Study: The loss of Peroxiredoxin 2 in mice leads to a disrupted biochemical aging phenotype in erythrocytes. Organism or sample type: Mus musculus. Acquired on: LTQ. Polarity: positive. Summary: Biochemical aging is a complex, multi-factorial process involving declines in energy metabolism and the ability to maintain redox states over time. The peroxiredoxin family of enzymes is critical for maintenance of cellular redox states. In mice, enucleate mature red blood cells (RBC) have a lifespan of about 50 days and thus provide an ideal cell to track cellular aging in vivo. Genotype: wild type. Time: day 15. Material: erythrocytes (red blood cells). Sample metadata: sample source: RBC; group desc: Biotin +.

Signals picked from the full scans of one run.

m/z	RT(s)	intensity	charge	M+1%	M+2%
198.0	80	6.3e4	-	-	-
292.1	80	2.6e4	1	19	-
260.0	80	1.1e4	-	-	-
212.1	80	1.3e4	-	-	-
340.3	80	1.3e4	-	-	-
335.1	80	7.7e3	-	-	-
921.7	81	4.3e4	-	-	-
400.1	81	3.4e4	1	30	-
797.0	81	1.6e4	-	-	-
337.0	81	1.5e4	-	-	-
338.0	81	1.5e4	-	-	-
641.5	81	1.2e4	-	-	-
392.0	81	1.2e4	1	34	-
651.3	81	1.1e4	1	24	-
366.1	81	1.0e4	-	-	-
672.2	81	8.3e3	-	-	-
921.3	81	6.3e4	-	-	-
182.1	81	6.1e4	-	-	-
705.8	81	4.7e4	-	-	-
320.1	81	3.9e4	-	-	-
355.1	81	3.6e4	1	13	-
579.8	81	3.0e4	1	37	-
184.1	81	2.6e4	-	-	-
391.0	81	2.3e4	-	-	-
666.0	81	1.8e4	-	-	-
400.5	81	1.7e4	-	-	-
245.9	81	1.6e4	-	-	-
415.0	81	8.6e3	-	-	-
710.8	81	8.1e3	-	-	-
174.1	82	2.4e4	-	-	-
209.2	82	2.2e4	-	-	-
347.5	82	1.5e4	1	26	-
504.7	82	1.3e4	-	-	-
354.1	82	1.2e4	-	-	-
326.4	82	1.0e4	-	-	-
406.6	82	8.9e3	-	-	-
352.3	82	8.9e3	-	-	-
373.6	82	8.3e3	-	-	-
319.4	82	8.2e3	-	-	-
635.1	82	7.7e3	-	-	-
717.3	82	9.7e3	1	28	22
360.2	82	8.5e3	-	-	-
103.2	83	2.2e4	-	-	-
205.1	83	3.4e4	-	-	-
388.2	83	4.5e4	1	14	6
380.1	83	1.9e4	1	24	-
262.1	83	1.8e4	-	-	-
329.2	83	1.3e4	-	-	-
200.1	83	1.3e4	-	-	-
410.3	83	1.2e4	-	-	-
164.0	84	2.5e4	-	-	-
411.3	84	1.6e4	-	-	-
775.1	84	1.5e4	-	-	-
328.2	84	1.5e4	-	-	-
238.1	84	1.4e4	-	-	-
411.8	84	1.3e4	1	28	-
232.0	84	1.3e4	-	-	-
223.1	85	2.0e4	-	-	-
226.1	85	1.3e4	-	-	-
218.1	85	4.2e4	-	-	-
219.1	85	1.4e4	-	-	-
165.0	86	2.0e4	-	-	-
233.2	86	1.3e4	-	-	-
366.2	86	1.0e4	-	-	-
322.1	86	5.1e4	1	26	-
394.4	87	3.0e4	-	-	-
180.2	87	3.1e4	-	-	-
365.2	87	8.3e3	-	-	-
199.0	87	3.3e4	-	-	-
121.1	88	4.2e4	-	-	-
216.1	88	1.2e4	-	-	-
279.0	89	3.1e4	-	-	-
206.1	89	1.1e4	-	-	-
139.1	90	2.8e4	-	-	-
447.0	90	1.0e4	-	-	-
366.2	90	9.3e3	-	-	-
157.1	90	4.6e4	-	-	-
194.1	90	2.5e4	-	-	-
285.1	90	1.9e4	-	-	-
241.0	90	1.9e4	-	-	-
315.0	90	1.8e4	-	-	-
590.0	90	1.8e4	-	-	-
536.9	90	1.5e4	1	57	-
282.9	90	1.4e4	-	-	-
236.0	90	1.1e4	-	-	-
414.2	90	9.1e3	-	-	-
413.1	90	9.1e3	-	-	-
856.7	90	8.3e3	-	-	-
304.0	90	8.0e3	-	-	-
303.0	91	1.1e4	-	-	-
267.1	91	1.0e4	-	-	-
467.0	91	9.8e3	-	-	-
524.7	91	9.5e3	-	-	-
264.0	91	8.1e3	-	-	-
368.1	91	7.7e3	-	-	-
133.2	91	5.7e4	-	-	-
266.1	91	2.0e4	-	-	-
262.2	92	1.9e4	1	30	-
126.2	93	7.4e4	-	-	-
380.1	93	2.3e4	1	31	19
127.2	93	1.7e4	-	-	-
220.0	93	1.0e4	-	-	-
444.2	94	1.0e4	-	-	-
487.8	94	9.7e3	1	42	-
188.1	96	1.4e4	-	-	-
411.2	97	2.1e4	-	-	-
226.1	97	1.1e4	-	-	-
221.1	98	7.9e3	-	-	-
336.9	98	4.6e4	1	11	8
323.2	98	3.9e4	-	-	-
645.2	98	2.8e4	-	-	-
187.1	99	4.8e4	-	-	-
302.2	99	1.5e4	-	-	-
352.1	100	1.4e4	1	25	-
121.1	101	5.2e4	-	-	-
144.1	101	1.4e4	-	-	-
394.4	102	2.9e4	-	-	-
134.2	102	2.6e4	-	-	-
410.7	102	9.9e3	-	-	-
117.1	103	1.6e4	-	-	-
240.1	104	2.4e4	-	-	-
491.1	105	3.1e4	1	21	-
411.7	106	1.7e4	-	-	-
198.0	106	3.2e4	-	-	-
178.1	106	1.8e4	-	-	-
329.3	106	1.2e4	-	-	-
278.4	107	1.4e4	-	-	-
191.1	107	1.2e4	-	-	-
190.1	108	1.5e4	-	-	-
228.1	108	1.0e4	-	-	-
193.1	108	9.8e3	-	-	-
179.1	108	1.6e4	-	-	-
145.1	108	1.6e4	-	-	-
259.4	108	8.8e3	-	-	-
122.2	109	9.2e3	-	-	-
409.5	109	7.8e3	-	-	-
185.1	110	5.5e4	-	-	-
165.0	110	2.3e4	-	-	-
245.1	110	8.9e3	-	-	-
302.2	110	4.1e4	1	19	-
243.2	111	2.2e4	-	-	-
238.2	111	8.2e3	-	-	-
567.9	111	5.9e4	1	40	8
369.2	111	1.8e4	-	-	-
161.0	111	1.7e4	-	-	-
368.1	111	1.7e4	-	-	-
380.2	111	1.3e4	1	38	-
305.1	111	1.2e4	-	-	-
273.0	111	1.1e4	-	-	-
360.0	111	1.1e4	-	-	-
140.2	111	1.0e4	-	-	-
432.1	111	9.7e3	-	-	-
449.1	111	8.7e3	-	-	-
372.1	111	7.8e3	-	-	-
280.0	112	2.1e4	-	-	-
336.1	112	1.7e4	-	-	-
354.1	112	1.6e4	1	19	-
308.0	112	1.3e4	-	-	-
566.6	112	1.3e4	-	-	-
390.1	112	1.2e4	-	-	-
367.9	112	8.7e3	-	-	-
330.0	112	7.0e4	1	19	16
234.0	112	5.8e4	-	-	-
531.1	112	2.0e4	1	23	-
419.2	113	1.3e4	-	-	-
225.1	113	1.5e4	-	-	-
190.1	114	1.6e4	-	-	-
329.3	114	1.3e4	-	-	-
251.1	114	1.2e4	-	-	-
100.1	114	6.6e4	-	-	-
380.2	114	1.1e4	-	-	-
394.5	115	4.3e4	-	-	-
387.9	115	8.2e3	-	-	-
101.2	116	1.4e4	-	-	-
475.1	116	8.8e3	1	37	-
313.0	116	1.3e4	-	-	-
383.4	116	9.0e3	-	-	-
410.6	117	1.4e4	-	-	-
138.2	117	1.4e4	-	-	-
436.1	118	6.9e4	1	25	12
411.7	118	1.8e4	-	-	-
411.4	118	2.6e4	-	-	-
245.1	119	1.6e4	-	-	-
240.1	119	1.5e4	-	-	-
217.1	119	4.2e4	-	-	-
531.1	119	3.1e4	1	25	8
246.1	119	1.4e4	-	-	-
195.1	120	6.9e4	-	-	-
188.1	120	1.7e4	-	-	-
278.3	120	9.9e3	-	-	-
412.0	121	1.2e4	-	-	-
286.1	121	8.7e3	-	-	-
316.2	121	4.6e4	1	25	-
422.0	121	1.6e4	-	-	-
409.2	122	1.1e4	-	-	-
242.1	123	1.8e4	-	-	-
445.1	124	2.5e4	1	30	17
203.0	124	1.7e4	-	-	-
293.3	124	8.1e3	-	-	-
255.1	126	1.3e4	-	-	-
